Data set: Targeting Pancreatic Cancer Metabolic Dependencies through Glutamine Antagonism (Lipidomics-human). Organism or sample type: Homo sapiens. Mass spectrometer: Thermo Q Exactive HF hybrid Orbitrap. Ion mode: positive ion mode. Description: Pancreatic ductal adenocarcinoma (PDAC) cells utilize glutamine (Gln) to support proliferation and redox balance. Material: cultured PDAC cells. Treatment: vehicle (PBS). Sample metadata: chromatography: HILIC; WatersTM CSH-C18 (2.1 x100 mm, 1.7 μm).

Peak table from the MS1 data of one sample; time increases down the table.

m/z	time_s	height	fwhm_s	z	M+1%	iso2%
123.065	1358	2.9e4	46	-	-	-
139.047	1358	2.7e4	39	-	-	-
121.477	1365	2.2e4	10	-	-	-
98.010	1369	3.0e4	8	-	-	-
212.152	1369	2.7e4	8	-	-	-
123.066	1370	2.5e4	8	-	-	-
97.974	1371	3.4e4	10	-	-	-
74.086	1371	2.0e4	19	-	-	-
84.012	1373	3.1e4	429	-	-	-
77.769	1374	2.4e4	8	-	-	-
77.747	1374	2.3e4	32	-	-	-
100.025	1376	1.7e5	514	-	-	-
121.473	1376	2.6e4	14	-	-	-
143.011	1377	3.8e4	43	-	-	-
139.048	1380	2.1e4	25	-	-	-
233.915	1383	6.0e4	263	-	-	-
97.974	1383	3.4e4	28	-	-	-
212.039	1383	3.1e4	44	-	-	-
123.016	1383	2.9e4	44	-	-	-
138.988	1383	2.7e4	39	-	-	-
144.951	1383	2.2e4	33	-	-	-
77.768	1385	2.1e4	11	-	-	-
121.474	1387	2.5e4	30	-	-	-
199.075	1387	2.4e4	158	-	-	-
77.769	1389	2.1e4	19	-	-	-
110.060	1391	3.8e4	214	-	-	-
226.912	1392	2.2e4	71	-	-	-
279.093	1394	4.9e4	215	1	20	-
382.315	1395	3.9e4	313	-	-	-
102.022	1396	2.1e4	407	-	-	-
74.086	1398	2.1e4	35	-	-	-
98.009	1400	3.3e4	13	-	-	-
123.065	1400	2.8e4	13	-	-	-
77.768	1402	2.3e4	11	-	-	-
77.746	1403	1.9e4	25	-	-	-
235.913	1406	4.3e4	242	-	-	-
121.475	1406	2.5e4	26	-	-	-
212.150	1407	3.0e4	13	-	-	-
139.047	1407	2.6e4	13	-	-	-
168.069	1407	2.6e4	72	-	-	-
74.109	1407	2.4e4	13	-	-	-
145.013	1407	2.1e4	15	-	-	-
121.518	1409	2.7e4	6	-	-	-
77.768	1410	2.5e4	18	-	-	-
212.040	1417	3.1e4	21	-	-	-
97.974	1417	3.1e4	25	-	-	-
123.016	1417	2.7e4	21	-	-	-
74.086	1417	2.6e4	18	-	-	-
138.988	1417	2.5e4	25	-	-	-
144.951	1417	2.3e4	25	-	-	-
99.092	1419	6.1e4	237	-	-	-
121.474	1420	2.4e4	24	-	-	-
121.518	1421	2.6e4	25	-	-	-
224.914	1421	2.1e4	163	-	-	-
119.040	1423	6.7e4	150	-	-	-
162.009	1423	4.7e4	71	-	-	-
77.746	1423	2.3e4	24	-	-	-
143.011	1424	3.7e4	44	-	-	-
199.075	1424	2.6e4	73	-	-	-
98.009	1426	3.1e4	26	-	-	-
74.109	1426	2.9e4	22	-	-	-
212.151	1426	2.8e4	22	-	-	-
121.516	1426	2.8e4	7	-	-	-
123.065	1426	2.6e4	22	-	-	-
121.472	1426	2.6e4	7	-	-	-
139.047	1426	2.5e4	25	-	-	-
145.014	1426	2.2e4	103	-	-	-
77.768	1427	2.2e4	7	-	-	-
121.474	1428	2.3e4	5	-	-	-
236.897	1431	1.3e5	65	-	-	-
77.769	1432	2.4e4	30	-	-	-
121.517	1434	2.5e4	23	-	-	-
181.939	1435	2.1e4	39	-	-	-
212.040	1438	2.9e4	32	-	-	-
123.016	1438	2.5e4	22	-	-	-
121.517	1438	2.5e4	5	-	-	-
138.988	1438	2.2e4	33	-	-	-
260.912	1441	4.7e4	60	-	-	-
97.974	1443	2.9e4	22	-	-	-
121.472	1446	2.6e4	12	-	-	-
220.920	1448	6.9e4	75	-	-	-
77.744	1448	2.2e4	24	-	-	-
77.767	1448	2.2e4	18	-	-	-
261.946	1450	2.1e4	66	-	-	-
121.472	1452	2.6e4	23	-	-	-
123.065	1452	2.5e4	53	-	-	-
212.151	1453	2.9e4	56	-	-	-
98.009	1453	2.9e4	53	-	-	-
121.516	1453	2.6e4	15	-	-	-
141.139	1454	2.0e4	22	-	-	-
116.082	1456	2.6e4	38	-	-	-
302.868	1457	6.3e4	54	-	-	-
120.024	1457	6.2e4	134	-	-	-
98.010	1457	2.5e4	6	-	-	-
123.066	1457	2.2e4	6	-	-	-
326.883	1457	2.1e4	44	-	-	-
74.086	1459	2.8e4	12	-	-	-
97.975	1459	2.7e4	17	-	-	-
123.016	1459	2.4e4	29	-	-	-
138.989	1459	2.1e4	28	-	-	-
